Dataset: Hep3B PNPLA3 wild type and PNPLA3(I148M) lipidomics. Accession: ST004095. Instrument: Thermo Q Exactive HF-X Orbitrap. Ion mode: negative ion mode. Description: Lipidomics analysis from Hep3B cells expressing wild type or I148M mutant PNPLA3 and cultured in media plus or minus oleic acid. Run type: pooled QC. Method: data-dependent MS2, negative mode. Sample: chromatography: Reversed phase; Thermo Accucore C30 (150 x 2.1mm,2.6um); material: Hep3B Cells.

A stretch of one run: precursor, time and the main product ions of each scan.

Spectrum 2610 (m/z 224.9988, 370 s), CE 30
224.9987  100%
181.0080  32%
120.0894  28%
111.0054  95%
60.9544  24%
50.0256  24%
50.0239  26%

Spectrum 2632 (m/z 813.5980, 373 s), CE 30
676.7297  23%
555.1671  22%
426.7520  22%
425.0640  20%
368.4189  22%
302.8356  37%
302.8113  21%
289.6904  23%
271.1046  22%
259.8955  18%
249.8183  21%
112.9845  100%
91.0788  22%
68.9947  30%

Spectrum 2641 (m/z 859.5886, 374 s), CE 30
757.1842  47%
591.3275  55%
492.8574  42%
485.9646  48%
463.8525  50%
448.5163  44%
421.8160  46%
386.2862  47%
328.8366  53%
299.3204  58%
158.9746  100%
115.9196  74%

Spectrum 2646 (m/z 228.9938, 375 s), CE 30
182.9876  44%
162.1503  5%
133.9374  5%
132.9908  9%
112.9845  100%
68.9947  8%

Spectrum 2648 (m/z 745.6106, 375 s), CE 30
655.9590  88%
571.7991  89%
508.7502  85%
241.1975  100%
116.1310  89%
89.9611  83%
83.0820  86%
78.9531  74%

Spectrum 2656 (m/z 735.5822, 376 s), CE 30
618.1282  39%
582.1906  38%
508.1489  39%
500.4728  43%
409.0244  39%
384.7953  35%
350.9198  43%
343.2660  36%
302.8453  51%
302.8241  100%
193.0461  34%
74.9394  39%
66.0704  33%

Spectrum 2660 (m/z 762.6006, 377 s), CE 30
519.2545  33%
513.0704  36%
471.9588  28%
385.0833  29%
379.8490  41%
377.9612  28%
302.8465  27%
302.8258  62%
292.7057  27%
212.2089  28%
136.1768  31%
108.0925  26%
99.8699  27%
61.9872  100%

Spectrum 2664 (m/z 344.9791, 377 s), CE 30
302.8286  47%
280.9827  100%
280.1461  43%
214.1621  35%
164.0496  41%
158.9988  40%

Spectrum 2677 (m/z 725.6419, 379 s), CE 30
452.3181  63%
302.8251  100%
255.2251  57%
186.0137  52%
184.0237  54%
163.9674  57%
124.0628  58%
61.0271  57%

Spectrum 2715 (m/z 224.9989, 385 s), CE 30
224.9988  53%
216.8506  16%
181.0079  38%
130.9916  23%
120.8869  16%
120.8819  20%
112.8587  16%
111.0052  100%
69.9101  16%
68.9946  22%
61.0673  18%
57.9232  18%
55.9737  16%

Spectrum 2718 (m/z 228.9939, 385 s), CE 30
220.9649  5%
182.9880  40%
141.8881  4%
132.9907  6%
112.9845  100%
97.1148  4%
79.0522  4%
68.9946  15%
56.0795  4%

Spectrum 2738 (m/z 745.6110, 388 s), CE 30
460.9356  67%
425.0007  70%
302.8269  100%
154.9585  64%
131.1051  70%
61.9121  60%
56.0630  59%

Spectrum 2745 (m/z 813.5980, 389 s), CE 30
588.7453  19%
505.8992  20%
343.6523  20%
302.8260  39%
212.0472  41%
212.0341  100%
212.0239  41%
185.9277  19%
145.8521  18%
112.9844  87%
68.9947  21%
61.9689  17%
60.0214  18%

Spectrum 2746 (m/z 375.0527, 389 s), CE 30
340.3582  61%
329.0474  100%
302.8289  73%
272.9807  66%
243.7821  58%
113.8453  57%
50.0229  54%

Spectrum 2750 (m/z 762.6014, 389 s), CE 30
687.9160  30%
649.2389  32%
530.2954  30%
519.2607  32%
468.7614  36%
431.7498  35%
405.0633  34%
390.3643  34%
383.3727  30%
305.0258  28%
302.8225  33%
284.3388  33%
84.9821  30%
61.9873  100%

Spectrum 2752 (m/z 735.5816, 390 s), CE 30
692.9620  78%
566.5034  100%
331.7448  70%
302.8319  95%
195.1498  79%
192.9716  68%
93.9853  67%
83.0513  62%
80.0052  68%
55.9000  64%

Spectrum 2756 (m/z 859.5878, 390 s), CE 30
773.0143  45%
744.1523  45%
733.9866  41%
583.4806  41%
524.0316  43%
518.4604  41%
387.8385  46%
377.2672  48%
352.3166  44%
302.8308  96%
241.1736  39%
158.9744  100%
130.0986  40%
115.9197  81%

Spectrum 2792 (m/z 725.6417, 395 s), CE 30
544.5092  88%
529.8150  79%
433.9836  75%
313.9058  81%
272.7272  81%
268.1786  75%
235.2094  100%
133.9655  75%
122.0748  74%
64.9894  69%

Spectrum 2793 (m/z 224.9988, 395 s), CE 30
224.9987  71%
205.0032  19%
181.0080  40%
130.9916  22%
111.0052  100%

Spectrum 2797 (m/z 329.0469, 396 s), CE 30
324.7337  53%
324.1068  48%
323.0948  52%
302.8298  94%
231.0125  84%
175.0197  84%
155.0132  100%

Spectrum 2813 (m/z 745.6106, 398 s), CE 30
712.1729  89%
697.6617  98%
556.0277  100%
302.8212  89%
145.8595  97%
134.9303  84%
130.8534  91%

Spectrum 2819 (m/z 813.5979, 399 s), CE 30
524.8887  18%
407.0163  20%
345.0733  23%
302.8420  19%
302.8243  25%
205.9863  15%
197.8141  16%
112.9846  100%
68.9946  30%

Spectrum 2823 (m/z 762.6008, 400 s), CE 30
677.8264  27%
644.6347  23%
610.7933  25%
302.8288  38%
223.0667  26%
171.8096  26%
119.1100  20%
61.9872  100%
60.0405  22%

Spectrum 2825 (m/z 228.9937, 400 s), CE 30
182.9880  46%
174.1637  3%
112.9845  100%
111.9483  4%
98.9796  3%
76.8997  4%
68.9946  13%
62.0593  4%
52.0093  4%

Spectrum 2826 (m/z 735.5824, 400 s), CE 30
356.2366  92%
321.0814  100%
315.0791  97%
302.8259  96%
295.0002  98%
229.0391  86%
112.0748  99%
105.0895  83%
51.9780  90%

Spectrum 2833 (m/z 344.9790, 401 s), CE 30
302.8249  46%
300.6004  39%
280.9825  84%
214.7138  100%
214.7029  64%
212.3797  34%
212.3587  56%
145.5760  38%
143.7522  33%
138.7691  34%
115.6861  33%
82.8588  35%
78.5106  34%
66.1443  37%

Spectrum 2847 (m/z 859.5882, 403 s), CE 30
825.4673  50%
500.8880  54%
461.4785  46%
325.7549  48%
302.8364  94%
268.2968  40%
214.0946  45%
158.9747  100%
130.1430  42%
115.9197  58%

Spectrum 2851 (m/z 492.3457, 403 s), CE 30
492.3461  41%
450.9899  18%
303.6879  18%
302.8319  42%
211.0988  39%
211.0835  100%
211.0680  17%
208.7777  17%
196.0376  42%
185.1033  18%
126.8986  19%
126.1607  17%
115.8419  17%
50.9378  18%

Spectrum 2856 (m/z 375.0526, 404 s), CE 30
370.7824  52%
329.0464  84%
302.8343  69%
295.2279  61%
267.9333  49%
262.8030  50%
212.0202  100%
162.1710  55%

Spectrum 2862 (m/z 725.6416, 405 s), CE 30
583.2265  67%
373.9240  44%
329.6586  49%
302.8257  100%
278.1253  58%
269.9958  50%
207.0299  53%
111.0159  54%

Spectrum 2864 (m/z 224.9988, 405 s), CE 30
224.9988  83%
171.9805  19%
164.8948  21%
111.0051  100%
52.0582  19%

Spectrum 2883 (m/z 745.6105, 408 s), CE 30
308.8230  43%
302.8455  61%
302.8234  100%
218.1264  43%
126.0179  42%
84.9103  39%
77.9025  40%
73.9545  41%

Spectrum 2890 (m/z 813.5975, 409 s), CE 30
518.1510  19%
313.1412  20%
302.8257  22%
292.7251  21%
241.7764  18%
213.2321  19%
171.1869  17%
112.9845  100%
69.0631  17%
68.9947  19%

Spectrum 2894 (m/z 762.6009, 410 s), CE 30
670.7332  40%
573.1365  39%
555.1063  41%
453.9357  42%
436.7947  42%
375.9268  37%
362.6932  44%
321.0655  36%
302.8253  44%
208.1357  39%
114.0085  35%
64.9217  33%
61.9873  100%

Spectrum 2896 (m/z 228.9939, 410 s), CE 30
182.9881  36%
132.9910  4%
126.1623  4%
112.9845  100%
89.0029  4%
68.9947  11%
58.9228  4%

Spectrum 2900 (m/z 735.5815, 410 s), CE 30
733.3463  83%
711.5785  86%
554.4821  95%
496.9356  87%
452.4427  77%
430.6635  79%
428.4080  76%
302.8340  100%
173.9136  83%
167.0200  71%
145.9757  78%
93.9140  81%
69.0136  83%
67.9193  85%

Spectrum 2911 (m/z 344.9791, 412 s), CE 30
302.8370  61%
286.7795  55%
280.9833  100%
186.1947  50%
153.1999  36%
53.0145  37%
51.0100  35%

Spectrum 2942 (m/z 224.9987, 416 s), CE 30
224.9988  91%
204.9889  21%
164.8947  30%
139.8963  19%
130.9913  44%
125.8555  19%
111.0052  100%
89.8687  23%

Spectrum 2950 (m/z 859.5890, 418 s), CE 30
790.8600  54%
674.4230  50%
663.0017  54%
594.3248  59%
483.2332  58%
447.2173  54%
302.8373  100%
200.1872  50%
115.9196  89%
112.9656  47%
100.9407  44%
100.9325  61%
99.8813  54%
96.8745  46%

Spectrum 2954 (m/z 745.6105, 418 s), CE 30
723.6954  42%
701.2114  59%
681.4149  38%
577.0276  47%
490.5821  44%
364.4393  40%
302.8266  100%
269.3025  36%
267.1563  40%
57.9189  34%

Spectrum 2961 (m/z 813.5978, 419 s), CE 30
547.8998  22%
354.6730  18%
302.8327  36%
225.0707  19%
215.9146  19%
164.1627  18%
151.0738  29%
112.9844  100%
105.0067  20%
85.0434  20%
68.9946  25%

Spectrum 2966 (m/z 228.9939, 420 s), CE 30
186.1119  4%
182.9879  40%
132.9906  7%
124.1340  4%
112.9845  100%
76.9336  4%
68.9946  15%
62.0647  4%

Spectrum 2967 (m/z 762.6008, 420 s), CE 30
627.6670  33%
471.7179  29%
429.1617  38%
290.1653  29%
271.2046  35%
253.8054  30%
173.0423  27%
167.2142  37%
143.0760  30%
135.9074  27%
124.0098  31%
61.9873  100%

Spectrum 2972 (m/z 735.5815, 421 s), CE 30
720.0081  84%
518.1384  69%
439.6573  75%
411.6688  76%
377.0893  74%
302.8292  100%
256.1000  75%
252.1614  79%
235.0372  82%
161.8560  75%
84.9646  60%
73.0614  57%

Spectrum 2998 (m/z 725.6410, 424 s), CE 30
448.8818  54%
398.3313  56%
375.0714  50%
302.8308  100%
274.9432  48%
265.0213  55%
234.0590  45%
135.0625  55%
118.9747  53%
55.9969  54%
51.0616  49%

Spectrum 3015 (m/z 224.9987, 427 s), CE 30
224.9988  83%
187.8130  19%
181.0078  42%
164.8945  19%
155.9379  19%
111.0051  100%
64.0604  19%
59.9294  18%
51.9593  18%

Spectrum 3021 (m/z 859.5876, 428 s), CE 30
796.6714  45%
651.5944  39%
600.9503  35%
492.1776  44%
391.0731  38%
380.9335  37%
367.6581  35%
302.8294  100%
191.8898  40%
158.9748  74%
115.9197  51%
100.9322  43%
64.0910  35%
59.9586  38%

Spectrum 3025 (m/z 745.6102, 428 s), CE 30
442.6967  18%
358.1899  15%
276.9932  15%
263.8468  15%
224.9494  13%
212.0404  100%
208.8196  16%

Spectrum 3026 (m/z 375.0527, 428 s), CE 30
353.3830  79%
309.0402  100%
303.0817  70%
302.8228  85%
298.9126  67%
293.8163  61%
224.7853  69%
211.2366  64%
175.0199  74%
154.0570  77%
135.0186  64%
61.9514  67%

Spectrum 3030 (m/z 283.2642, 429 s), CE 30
283.2643  100%
254.3804  10%
235.3813  12%
214.7154  22%
214.7040  29%
213.3234  13%
167.1948  11%
127.7736  12%
90.0910  11%
66.7831  11%
66.1877  11%
62.3311  11%
62.2718  10%

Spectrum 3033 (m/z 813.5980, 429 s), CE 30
644.5055  13%
302.8383  14%
282.1989  14%
183.8169  13%
178.8100  13%
172.8530  11%
112.9846  100%
106.8479  12%
68.9946  25%
66.9156  10%
62.9794  11%
56.9050  12%

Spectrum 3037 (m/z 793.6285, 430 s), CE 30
777.7109  50%
755.0596  54%
732.8866  43%
419.3063  53%
413.1949  45%
412.7117  42%
302.8320  100%
274.9998  43%
241.7701  42%
232.0645  49%
215.1414  48%
112.9844  88%
111.8706  47%
111.0508  43%

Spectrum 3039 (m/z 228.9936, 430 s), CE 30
182.9878  46%
132.9910  3%
112.9845  100%
105.9396  4%
102.9843  3%
92.8770  3%
68.9946  11%

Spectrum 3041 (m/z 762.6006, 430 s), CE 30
694.5220  35%
662.5709  31%
584.1644  32%
414.3969  34%
371.4278  43%
359.2810  30%
350.3907  29%
302.8343  58%
249.7844  28%
245.9763  32%
129.0639  39%
105.9775  32%
96.9752  33%
61.9872  100%

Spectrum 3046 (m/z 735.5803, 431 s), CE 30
705.3128  91%
600.4610  100%
287.8524  80%
240.9689  91%
212.7824  78%
164.1243  77%
163.9462  88%
112.0762  73%
110.1310  80%
109.1336  74%
84.0041  86%

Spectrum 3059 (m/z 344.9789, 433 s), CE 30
302.8307  59%
295.2346  37%
280.9825  100%
268.0661  37%
222.9500  39%
216.0397  42%
199.7729  35%
160.0414  39%
86.0663  45%
53.9261  33%

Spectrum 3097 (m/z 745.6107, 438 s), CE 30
610.6573  100%
233.1279  94%
194.2328  99%
116.8741  98%
79.9054  86%

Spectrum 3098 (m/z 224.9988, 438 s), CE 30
224.9994  49%
215.2636  15%
181.0078  33%
162.0336  17%
112.1153  17%
111.0052  100%
87.1143  18%

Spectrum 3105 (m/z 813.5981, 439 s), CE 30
608.9838  20%
553.1876  21%
302.8380  20%
277.9946  21%
151.9675  22%
123.8720  20%
112.9843  100%
59.0344  18%

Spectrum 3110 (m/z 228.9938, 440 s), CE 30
182.9877  47%
132.9910  7%
112.9844  100%
68.9946  11%
53.0649  4%

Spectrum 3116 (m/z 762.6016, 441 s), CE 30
731.4920  43%
510.3800  43%
418.2563  54%
408.9431  44%
355.9918  45%
302.8363  59%
289.6994  41%
128.9086  46%
92.8995  46%
61.9873  100%

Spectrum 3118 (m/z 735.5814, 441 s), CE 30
371.3993  91%
296.7873  86%
67.9927  90%
56.9012  98%
54.0445  100%

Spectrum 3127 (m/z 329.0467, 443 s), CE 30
313.9835  84%
155.0144  100%
141.9117  86%
112.9847  84%
92.1177  77%

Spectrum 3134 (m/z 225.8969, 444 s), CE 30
214.7081  100%
153.9681  34%
139.6698  37%
139.4074  35%
80.7783  33%
74.5374  34%
62.5365  38%

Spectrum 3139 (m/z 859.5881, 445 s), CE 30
852.0950  44%
758.0451  42%
378.1990  37%
302.8208  100%
300.8302  39%
223.9436  35%
115.9193  53%
92.0998  33%
67.0565  49%
62.0635  41%

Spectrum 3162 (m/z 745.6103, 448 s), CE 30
681.4624  19%
668.3049  21%
454.9916  17%
447.8167  15%
302.8266  28%
235.1351  15%
212.0469  100%
212.0347  39%
184.1604  15%
165.9410  17%
131.1254  17%
96.9129  15%
61.9865  23%

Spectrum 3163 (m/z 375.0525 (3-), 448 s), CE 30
813.6517  30%
784.3102  27%
387.2331  29%
333.0620  29%
329.0470  100%
302.8295  49%
293.5805  29%
230.2955  33%
228.7600  33%
214.7224  45%
214.7120  66%
212.0319  84%
164.9623  38%
156.8210  33%

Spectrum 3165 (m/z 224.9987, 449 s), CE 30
224.9984  81%
181.0075  63%
164.8948  49%
130.9914  23%
112.8884  23%
111.0052  100%
84.8965  18%

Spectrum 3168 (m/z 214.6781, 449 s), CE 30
187.7376  100%
174.6718  71%
160.3721  75%
146.6895  70%
146.0060  73%
110.8706  78%
57.3765  75%
57.1096  81%
56.3866  71%
52.6362  79%

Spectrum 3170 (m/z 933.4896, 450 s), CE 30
876.7985  57%
566.0467  58%
550.1804  60%
540.7915  52%
468.1085  55%
412.4529  63%
302.8418  88%
302.8219  100%
233.0381  54%
190.1177  60%
157.9619  56%
102.9032  63%
93.1180  62%
74.9380  54%

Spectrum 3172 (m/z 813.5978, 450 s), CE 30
727.4686  18%
593.2312  17%
520.3540  17%
438.0982  16%
302.8567  16%
302.8317  61%
112.9844  100%
68.9946  29%

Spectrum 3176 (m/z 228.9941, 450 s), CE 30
221.8004  4%
182.9878  38%
152.0822  4%
132.9908  6%
112.9844  100%
76.9751  5%
76.9726  5%
73.9231  5%
68.9946  10%
62.0565  5%
51.0232  5%

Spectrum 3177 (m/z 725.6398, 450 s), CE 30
615.8661  33%
459.3987  32%
420.2060  39%
399.7015  32%
251.9400  36%
229.9515  38%
214.9409  100%
165.8318  37%
152.9537  31%
112.9038  32%

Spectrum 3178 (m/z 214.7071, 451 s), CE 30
183.1637  73%
149.8241  71%
110.0116  65%
62.0701  100%

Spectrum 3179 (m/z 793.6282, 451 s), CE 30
787.3797  54%
542.4819  48%
392.3607  45%
325.2194  43%
302.8346  100%
302.8150  42%
234.9532  45%
219.0687  48%
207.7930  42%
122.1622  49%
112.9845  73%
67.9110  43%

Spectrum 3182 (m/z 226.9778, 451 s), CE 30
158.9776  15%
150.9817  4%
142.9918  4%
130.9826  10%
119.1553  4%
112.9845  100%
68.9946  14%
61.9995  4%

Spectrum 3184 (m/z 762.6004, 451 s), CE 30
701.8586  33%
302.8300  100%
292.7920  30%
214.2506  32%
163.0819  31%
127.8706  27%
97.1272  33%
61.9873  85%

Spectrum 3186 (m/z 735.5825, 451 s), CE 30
676.8748  35%
436.3315  37%
423.9554  32%
371.6711  30%
338.7161  37%
302.8299  100%
261.8405  29%
198.9896  33%
191.0190  31%
112.8844  33%

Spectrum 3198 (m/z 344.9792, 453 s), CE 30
313.0894  41%
302.8370  51%
280.9826  100%
244.1556  42%
243.1970  37%
193.9782  40%
159.9260  46%
157.0105  40%
152.0455  48%
134.1171  47%
131.0917  35%

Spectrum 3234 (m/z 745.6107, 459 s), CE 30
604.0627  83%
563.9520  85%
491.0885  82%
414.6723  74%
357.3126  87%
341.7879  86%
302.8386  100%

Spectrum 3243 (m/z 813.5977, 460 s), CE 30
564.1085  17%
475.1693  15%
457.0872  21%
453.7643  16%
328.3104  16%
241.2832  18%
225.9741  15%
217.2417  16%
125.9161  14%
112.9845  100%
84.0560  18%
57.0844  17%
56.9306  17%

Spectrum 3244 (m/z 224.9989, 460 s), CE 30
224.9984  100%
181.0079  37%
164.8946  23%
139.8963  19%
130.9914  23%
123.8750  19%
111.0054  91%
108.9898  23%
71.0285  23%

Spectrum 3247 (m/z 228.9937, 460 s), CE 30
182.9880  49%
132.9906  9%
112.9845  100%
68.9946  11%

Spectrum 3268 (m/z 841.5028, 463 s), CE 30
800.8155  10%
788.8872  12%
361.3924  10%
349.7409  11%
303.2324  15%
302.8259  30%
289.8815  10%
280.2928  11%
210.8837  100%
201.8414  9%
105.1272  9%

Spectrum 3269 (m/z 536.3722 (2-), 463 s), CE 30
915.3657  21%
673.2091  21%
658.3917  19%
502.4715  19%
473.7056  20%
412.2364  18%
339.3259  100%
302.8279  24%
242.5209  18%
214.7226  31%
214.7118  41%
204.5749  18%
157.5728  18%
92.4928  20%

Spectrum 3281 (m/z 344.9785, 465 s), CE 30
324.7104  44%
302.8318  79%
280.9830  100%
252.0175  50%
204.9822  43%
130.0918  37%
111.0537  47%
85.9921  41%
63.8906  38%

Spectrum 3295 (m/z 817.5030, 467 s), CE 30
718.0527  29%
703.0058  33%
530.0507  29%
348.2447  30%
302.8435  49%
302.8225  100%
279.2329  80%
245.0158  27%

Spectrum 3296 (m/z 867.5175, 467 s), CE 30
782.0877  90%
451.1186  89%
417.4167  83%
360.2705  98%
329.2495  100%
169.8635  81%
167.0841  87%
150.0606  84%
133.0990  77%

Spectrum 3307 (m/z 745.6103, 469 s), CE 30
552.3702  87%
459.8685  82%
413.6658  87%
302.8403  77%
302.8239  100%
169.8241  69%
78.9640  65%

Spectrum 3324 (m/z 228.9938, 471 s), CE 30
182.9880  46%
132.9909  5%
120.9860  4%
112.9845  100%
92.9736  4%
68.9946  7%
59.0784  4%

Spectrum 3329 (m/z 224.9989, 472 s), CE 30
224.9991  72%
209.1732  20%
181.0077  43%
164.8952  35%
163.8872  31%
111.0051  100%
75.9137  19%
